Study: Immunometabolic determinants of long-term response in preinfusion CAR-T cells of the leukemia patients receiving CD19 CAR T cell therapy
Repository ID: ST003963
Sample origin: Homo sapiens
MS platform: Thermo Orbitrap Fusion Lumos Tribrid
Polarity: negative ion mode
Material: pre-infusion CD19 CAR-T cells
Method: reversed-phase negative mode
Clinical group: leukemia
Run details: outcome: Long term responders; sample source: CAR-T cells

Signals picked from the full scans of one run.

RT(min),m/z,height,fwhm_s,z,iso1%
8.41,497.0428,1.0e5,21,-,-
8.41,621.0384,1.0e5,11,-,-
8.41,529.0683,9.9e4,24,-,-
8.41,462.9839,9.7e4,39,-,-
8.41,440.9810,8.3e4,7,-,-
8.42,328.9046,7.4e4,6,-,-
8.43,202.1183,1.9e5,16,-,-
8.43,202.2506,1.2e5,5,-,-
8.43,575.0542,1.1e5,35,-,-
8.43,231.0057,1.0e5,11,-,-
8.43,466.9784,6.8e4,7,-,-
8.44,178.2930,3.5e5,3,-,-
8.44,485.0051,2.6e5,52,-,-
8.44,477.0182,2.6e5,55,-,-
8.44,461.0055,2.5e5,65,-,-
8.44,509.0246,2.3e5,37,-,-
8.44,517.0114,2.1e5,49,-,-
8.44,473.0243,2.0e5,44,-,-
8.44,501.0184,2.0e5,40,-,-
8.44,565.0118,1.8e5,45,-,-
8.44,470.9893,1.7e5,32,-,-
8.44,543.0088,1.7e5,60,-,-
8.44,538.9960,1.6e5,36,-,-
8.44,577.0117,1.5e5,43,-,-
8.44,545.0438,1.3e5,44,-,-
8.44,589.0317,1.2e5,48,-,-
8.44,474.9830,9.2e4,21,-,-
8.44,513.0564,8.5e4,3,-,-
8.44,485.0427,8.5e4,4,-,-
8.44,447.0455,6.3e4,7,-,-
8.45,202.0486,3.6e5,3,-,-
8.45,202.1057,3.3e5,32,-,-
8.45,201.9990,2.4e5,5,-,-
8.45,202.0411,2.3e5,5,-,-
8.45,507.0087,2.2e5,47,-,-
8.45,535.0219,2.0e5,54,-,-
8.45,649.0319,1.9e5,8,-,-
8.45,545.0057,1.8e5,54,-,-
8.45,526.9959,1.6e5,35,-,-
8.45,439.0394,1.3e5,58,-,-
8.45,547.0592,1.2e5,43,-,-
8.45,202.1358,1.2e5,5,-,-
8.45,573.0377,1.2e5,40,-,-
8.45,609.0181,1.1e5,40,-,-
8.45,550.9960,1.1e5,42,-,-
8.45,518.9895,1.1e5,35,-,-
8.45,615.0470,9.6e4,3,-,-
8.45,498.9835,7.1e4,4,-,-
8.46,571.0021,1.1e5,32,-,-
8.46,471.0468,8.6e4,58,-,-
8.46,130.9929,6.8e4,8,-,-
8.47,473.0050,3.6e5,49,-,-
8.47,499.0211,2.7e5,41,-,-
8.47,475.0398,1.3e5,56,-,-
8.47,531.0472,1.3e5,42,-,-
8.47,617.0252,1.2e5,27,-,-
8.47,332.9786,1.0e5,4,-,-
8.47,577.0505,1.0e5,3,-,-
8.47,472.9863,9.4e4,37,-,-
8.47,555.0471,9.2e4,9,-,-
8.47,557.0633,7.7e4,4,-,-
8.48,446.9896,1.6e5,55,-,-
8.48,581.0445,1.5e5,38,-,-
8.49,487.0207,3.7e5,71,-,-
8.49,509.0054,2.3e5,39,-,-
8.49,561.0373,2.0e5,47,-,-
8.49,579.0283,1.9e5,59,-,-
8.49,525.0371,1.2e5,46,-,-
8.49,507.0463,8.4e4,28,-,-
8.49,572.9986,7.5e4,4,-,-
8.49,127.0153,6.6e4,5,-,-
8.50,495.0088,2.3e5,54,-,-
8.50,557.0248,1.7e5,48,-,-
8.50,541.0309,1.7e5,34,-,-
8.50,539.0154,1.6e5,44,-,-
8.50,515.0337,1.4e5,39,-,-
8.50,390.9837,1.3e5,37,-,-
8.50,589.0117,1.1e5,29,-,-
8.50,210.9994,8.8e4,20,-,-
8.50,647.0531,8.2e4,4,-,-
8.51,553.0311,1.3e5,32,-,-
8.51,248.9606,1.2e5,3,-,-
8.51,639.0667,6.6e4,5,-,-
8.52,192.9297,1.6e5,74,-,-
8.53,201.9988,2.8e5,4,-,-
8.53,533.0431,2.1e5,50,-,-
8.53,434.9896,1.9e5,53,-,-
8.53,585.0186,1.7e5,47,-,-
8.53,545.0254,1.7e5,76,-,-
8.53,524.9995,1.7e5,42,-,-
8.53,619.0211,1.6e5,30,-,-
8.53,414.9837,1.2e5,46,-,-
8.53,187.9422,1.1e5,52,-,-
8.53,146.9237,1.1e5,74,-,-
8.53,595.0411,1.0e5,11,-,-
8.53,625.0514,9.8e4,15,-,-
8.53,194.9250,9.7e4,18,-,-
8.53,565.0310,9.6e4,7,-,-
8.53,587.0353,9.0e4,17,-,-
8.53,427.0390,8.6e4,5,-,-
8.53,601.0114,8.5e4,8,-,-
8.54,493.0118,2.4e5,59,-,-
8.54,454.9959,1.9e5,50,-,-
8.54,535.0019,1.7e5,37,-,-
8.54,512.9990,1.6e5,56,-,-
8.54,661.0319,1.6e5,10,-,-
8.54,561.0180,1.6e5,44,-,-
8.54,629.0252,1.3e5,48,-,-
8.54,486.9837,8.4e4,22,-,-
8.54,456.0181,6.5e4,5,-,-
8.55,625.0303,9.3e4,7,-,-
8.56,808.3128,3.5e5,6,-,-
8.56,202.1151,3.3e5,10,-,-
8.56,466.9960,2.2e5,60,-,-
8.56,524.2791,2.1e5,2,-,-
8.56,567.0283,1.8e5,53,-,-
8.56,563.0155,1.7e5,66,-,-
8.56,480.9931,1.7e5,43,-,-
8.56,458.9897,1.7e5,56,-,-
8.56,543.0470,1.5e5,47,-,-
8.56,559.0415,1.4e5,65,-,-
8.56,611.0139,1.2e5,18,-,-
8.56,639.0301,1.2e5,6,-,-
8.56,697.0492,1.0e5,14,-,-
8.56,145.0509,9.4e4,49,-,-
8.56,675.0491,8.8e4,9,-,-
8.56,498.9830,7.7e4,6,-,-
8.56,557.0440,7.2e4,3,-,-
8.57,551.0338,2.4e5,47,-,-
8.57,487.0022,2.1e5,48,-,-
8.57,587.0146,1.5e5,35,-,-
8.57,229.1810,1.5e5,11,-,-
8.57,477.0377,1.5e5,94,-,-
8.57,426.9837,1.1e5,58,-,-
8.57,530.9897,8.5e4,21,-,-
8.58,502.9959,2.0e5,36,-,-
8.58,533.0243,1.5e5,44,-,-
8.58,559.0019,1.3e5,45,-,-
8.58,536.9990,1.2e5,47,-,-
8.58,595.0018,1.0e5,19,-,-
8.58,583.0205,9.6e4,11,-,-
8.58,402.9835,9.2e4,19,-,-
8.59,178.2927,3.2e5,4,-,-
8.59,503.0154,2.5e5,61,-,-
8.59,549.0179,2.2e5,47,-,-
8.59,478.9958,1.8e5,50,-,-
8.59,559.0215,1.7e5,40,-,-
8.59,555.0286,1.3e5,67,-,-
8.59,235.0000,8.5e4,13,-,-
8.59,542.9895,7.8e4,12,-,-
8.59,416.9818,7.4e4,10,-,-
8.60,531.0087,2.1e5,53,-,-
8.60,581.0244,1.9e5,35,-,-
8.60,551.0151,1.7e5,30,-,-
8.60,541.0123,1.6e5,47,-,-
8.60,615.0081,1.5e5,26,-,-
8.60,603.0087,1.4e5,21,-,-
8.60,583.0018,1.1e5,38,-,-
8.60,651.0279,1.0e5,32,-,-
8.60,176.9980,1.0e5,7,-,-
8.60,529.0680,9.8e4,10,-,-
8.60,647.0517,8.9e4,4,-,-
8.60,832.6050,8.2e4,14,-,-
8.60,269.0033,7.6e4,4,-,-
8.60,265.0101,6.8e4,6,-,-
8.61,339.2006,2.9e5,25,-,-
8.61,569.0241,2.1e5,48,-,-
8.61,525.0182,2.0e5,58,-,-
8.61,523.0214,1.8e5,40,-,-
8.61,591.0284,1.7e5,34,-,-
8.61,565.0494,1.7e5,41,-,-
8.61,543.0280,1.6e5,44,-,-
8.61,499.0030,1.6e5,66,-,-
8.61,422.9899,1.4e5,57,-,-
8.61,571.0215,1.4e5,38,-,-
8.61,575.0340,1.3e5,20,-,-
8.61,504.9930,1.2e5,39,-,-
8.61,633.0373,1.2e5,30,-,-
8.61,607.0219,1.2e5,20,-,-
8.61,460.9867,1.2e5,47,-,-
8.61,527.0524,1.0e5,42,-,-
8.61,572.9985,1.0e5,24,-,-
8.61,699.0276,9.9e4,7,-,-
8.61,301.0098,8.4e4,7,-,-
8.61,365.0222,7.9e4,8,-,-
8.61,520.9860,7.3e4,18,-,-
8.61,459.0450,7.2e4,5,-,-
8.61,532.9857,7.1e4,4,-,-
8.61,519.0272,2.5e5,70,-,-
8.61,513.0187,2.3e5,74,-,-
8.61,529.0311,2.3e5,60,-,-
8.61,583.0403,1.8e5,45,-,-
8.61,277.1450,1.6e5,2,-,-
8.61,557.0052,1.5e5,35,-,-
8.61,599.0144,1.4e5,37,-,-
8.61,573.0185,1.3e5,43,-,-
8.61,593.0446,1.2e5,33,-,-
8.61,506.9893,1.1e5,50,-,-
8.61,552.9921,1.0e5,11,-,-
8.61,579.0653,9.8e4,19,-,-
8.61,577.0505,6.9e4,4,-,-
8.61,178.2948,6.8e4,4,-,-
8.62,547.0217,2.3e5,58,-,-
8.62,531.0275,2.3e5,43,-,-
8.62,555.0081,1.9e5,44,-,-
8.62,808.2851,1.8e5,7,-,-
8.62,514.9959,1.7e5,34,-,-
8.62,547.0023,1.7e5,42,-,-
8.62,563.0341,1.6e5,32,-,-
8.62,492.9929,1.4e5,54,-,-
8.62,623.0350,1.1e5,17,-,-
8.62,525.0559,1.1e5,10,-,-
8.62,597.0567,1.1e5,36,-,-
8.62,605.0045,1.1e5,28,-,-
8.62,574.9959,1.1e5,18,-,-
8.62,647.0152,1.0e5,20,-,-
8.62,562.9954,1.0e5,36,-,-
8.62,516.9931,1.0e5,50,-,-
8.62,885.5515,9.1e4,6,-,-
8.62,205.2047,9.0e4,4,-,-
8.62,587.0347,8.7e4,8,-,-
8.62,605.0453,8.1e4,6,-,-
8.62,199.0240,8.0e4,5,-,-
8.62,232.9854,7.7e4,9,-,-
8.63,527.0150,2.0e5,51,-,-
8.63,271.0008,8.1e4,10,-,-
8.63,541.0506,7.1e4,4,-,-
8.63,127.0153,6.8e4,7,-,-
8.64,490.9957,2.0e5,48,-,-
8.64,523.0021,1.9e5,41,-,-
8.64,643.0416,1.2e5,29,-,-
8.64,605.0248,1.1e5,25,-,-
8.64,584.9982,1.1e5,24,-,-
8.64,569.0048,1.0e5,23,-,-
8.64,645.0383,9.2e4,7,-,-
8.64,557.0435,8.2e4,7,-,-
8.64,753.0390,8.0e4,4,-,-
8.64,289.0112,7.4e4,4,-,-
8.64,178.9940,6.7e4,8,-,-
8.65,511.0023,2.0e5,52,-,-
8.65,567.0080,1.9e5,38,-,-
8.65,593.0247,1.5e5,33,-,-
8.65,611.0350,1.3e5,34,-,-
8.65,806.5846,7.6e4,6,-,-
8.65,547.0401,7.4e4,4,-,-
8.65,409.0293,7.2e4,4,-,-
8.65,392.9810,6.4e4,4,-,-
8.66,657.0581,7.8e4,7,-,-
8.67,202.0453,2.6e5,4,-,-
8.67,202.0003,1.8e5,4,-,-
8.67,597.0184,1.6e5,31,-,-
8.67,613.0307,1.3e5,11,-,-
8.67,683.0339,1.0e5,11,-,-
8.67,229.0096,9.7e4,6,-,-
8.67,607.0609,8.3e4,5,-,-
8.67,192.9904,7.7e4,10,-,-
8.67,433.0478,7.5e4,8,-,-
8.68,601.0309,1.8e5,43,-,-
8.68,579.0082,1.5e5,30,-,-
8.68,209.0032,7.7e4,7,-,-
8.69,202.1256,1.3e5,15,-,-
8.69,240.0653,9.2e4,2,-,-
8.69,126.9052,6.4e4,5,-,-
8.70,623.0145,8.7e4,12,-,-
8.71,725.0449,8.4e4,4,-,-
8.72,500.2790,1.1e5,2,-,-
8.72,508.9862,8.8e4,21,-,-
8.72,321.0170,7.6e4,8,-,-
8.73,679.0215,1.1e5,12,-,-
8.73,465.0359,7.8e4,11,-,-
8.73,131.0352,7.5e4,53,-,-
8.73,313.1645,6.2e4,5,-,-
8.74,202.1087,3.6e5,5,-,-
8.74,312.1725,2.9e5,51,-,-
8.74,201.3521,2.7e5,10,-,-
8.74,202.8095,2.6e5,27,-,-
8.74,526.2949,1.5e5,3,-,-
8.74,583.0206,1.3e5,6,-,-
8.74,591.0082,1.0e5,30,-,-
8.74,663.0272,1.0e5,7,-,-
8.74,560.9985,9.4e4,40,-,-
8.74,631.0430,8.8e4,6,-,-
8.74,577.0500,8.2e4,9,-,-
8.74,629.0626,8.1e4,9,-,-
8.74,194.9250,7.4e4,6,-,-
8.74,613.0518,6.6e4,7,-,-
8.74,146.9662,6.2e4,4,-,-
8.74,452.9807,6.2e4,10,-,-
8.75,617.0044,1.1e5,19,-,-
8.75,581.0048,8.4e4,22,-,-
8.75,187.9422,7.3e4,6,-,-
8.75,507.0463,6.7e4,9,-,-
8.75,395.0325,6.5e4,8,-,-
8.76,564.9919,1.1e5,26,-,-
8.76,609.0379,1.2e5,14,-,-
8.76,528.9924,1.1e5,35,-,-
8.76,832.6042,9.3e4,3,-,-
8.76,625.0512,8.6e4,9,-,-
8.76,637.0105,8.5e4,9,-,-
8.76,627.0470,8.3e4,5,-,-
8.76,409.0290,7.1e4,3,-,-
8.76,645.0381,6.8e4,9,-,-
8.76,353.0238,6.1e4,6,-,-
8.76,178.9940,5.9e4,6,-,-
8.77,548.9992,1.1e5,53,-,-
8.77,699.0287,7.9e4,5,-,-
8.77,129.0197,7.1e4,49,-,-
8.78,621.0182,1.1e5,19,-,-
8.78,238.9950,9.1e4,4,-,-
8.78,693.0377,8.8e4,17,-,-
8.78,340.2035,7.7e4,3,-,-
8.78,553.0497,6.6e4,6,-,-
8.78,375.0254,5.9e4,2,-,-
8.79,202.0395,2.2e5,11,-,-
8.79,484.9862,9.1e4,32,-,-
8.79,461.0436,7.4e4,19,-,-
8.79,205.0091,7.0e4,6,-,-
8.80,201.9989,2.3e5,5,-,-
8.80,665.0433,1.4e5,24,-,-
8.80,129.9367,8.4e4,13,-,-
8.80,201.9069,8.2e4,10,-,-
8.80,605.0451,7.4e4,5,-,-
8.80,327.0077,7.1e4,84,-,-
8.80,428.9810,5.8e4,11,-,-
8.80,557.0440,5.7e4,6,-,-
8.80,392.9808,5.5e4,7,-,-
8.82,202.4712,2.4e5,5,-,-
8.82,544.9858,6.2e4,12,-,-
8.83,575.0152,1.3e5,57,-,-
8.83,540.9925,9.7e4,33,-,-
8.83,290.9881,9.0e4,41,-,-
8.83,675.0488,7.9e4,23,-,-
8.83,305.0235,6.8e4,4,-,-
8.83,319.0196,6.5e4,5,-,-
8.83,566.9879,5.6e4,5,-,-
8.84,327.2546,2.1e5,4,-,-
8.84,615.0468,1.3e5,35,-,-
8.84,194.9250,8.3e4,4,-,-
8.84,565.0309,6.6e4,10,-,-
8.84,627.0286,6.4e4,6,-,-
8.84,453.0356,5.1e4,5,-,-
8.85,583.0207,7.7e4,9,-,-
8.85,663.0275,7.5e4,4,-,-
8.85,595.0411,6.5e4,11,-,-
8.85,542.9894,6.2e4,11,-,-
8.85,487.0404,5.4e4,12,-,-
8.86,202.0482,3.5e5,4,-,-
8.86,605.0252,8.6e4,17,-,-
8.86,248.9970,7.1e4,12,-,-
8.87,803.5652,2.4e5,47,-,-
8.87,742.5410,1.1e5,43,1,54
8.87,623.0352,1.0e5,6,-,-
8.87,711.0282,9.8e4,3,-,-
8.87,852.5777,8.9e4,34,-,-
8.87,647.0526,8.5e4,11,-,-
8.87,649.0106,8.0e4,4,-,-
8.87,435.9586,7.9e4,3,-,-
8.87,766.5406,7.9e4,4,-,-
8.87,254.9875,7.7e4,16,-,-
8.87,587.0354,7.5e4,4,-,-
8.87,433.0293,7.4e4,12,-,-
8.87,282.9819,7.1e4,23,-,-
8.87,885.5527,6.9e4,6,-,-
8.87,701.0248,6.9e4,5,-,-
8.87,255.0062,6.7e4,12,-,-
8.87,575.0541,6.7e4,17,-,-
8.87,270.9816,6.2e4,7,-,-
8.87,390.9844,5.9e4,21,-,-
8.87,161.0459,5.7e4,11,-,-
8.88,827.5654,1.6e5,42,-,-
8.88,854.5918,1.1e5,27,-,-
8.88,747.5676,8.6e4,4,-,-
8.88,643.0416,8.5e4,26,-,-
8.88,238.9950,7.3e4,17,-,-
8.88,621.0385,6.4e4,14,-,-
8.88,576.9915,6.1e4,3,-,-
8.88,464.9810,5.2e4,6,-,-
8.88,653.0467,5.1e4,5,-,-
8.89,637.0107,6.9e4,5,-,-
8.89,258.9815,6.7e4,9,-,-
8.90,528.2741,9.4e4,2,-,-
8.90,625.0314,5.6e4,3,-,-
8.91,808.2857,1.2e5,8,-,-
8.92,111.0201,5.9e4,12,-,-
8.93,595.0015,7.6e4,5,-,-
8.93,659.0153,6.7e4,7,-,-
8.93,465.0365,5.7e4,4,-,-
8.93,596.9978,5.6e4,5,-,-
8.93,402.9839,5.5e4,3,-,-
8.95,641.0254,8.0e4,6,-,-
8.95,229.1810,7.0e4,5,-,-
8.95,531.0472,5.5e4,7,-,-
8.96,611.0132,5.8e4,9,-,-
8.97,202.0519,3.4e5,6,-,-
8.98,313.2394,8.5e4,5,-,-
8.98,409.0300,6.7e4,4,-,-
8.99,328.9864,6.1e4,16,-,-
8.99,353.0242,5.7e4,66,-,-
9.00,202.0341,2.4e5,9,-,-
9.00,647.0155,9.3e4,17,-,-
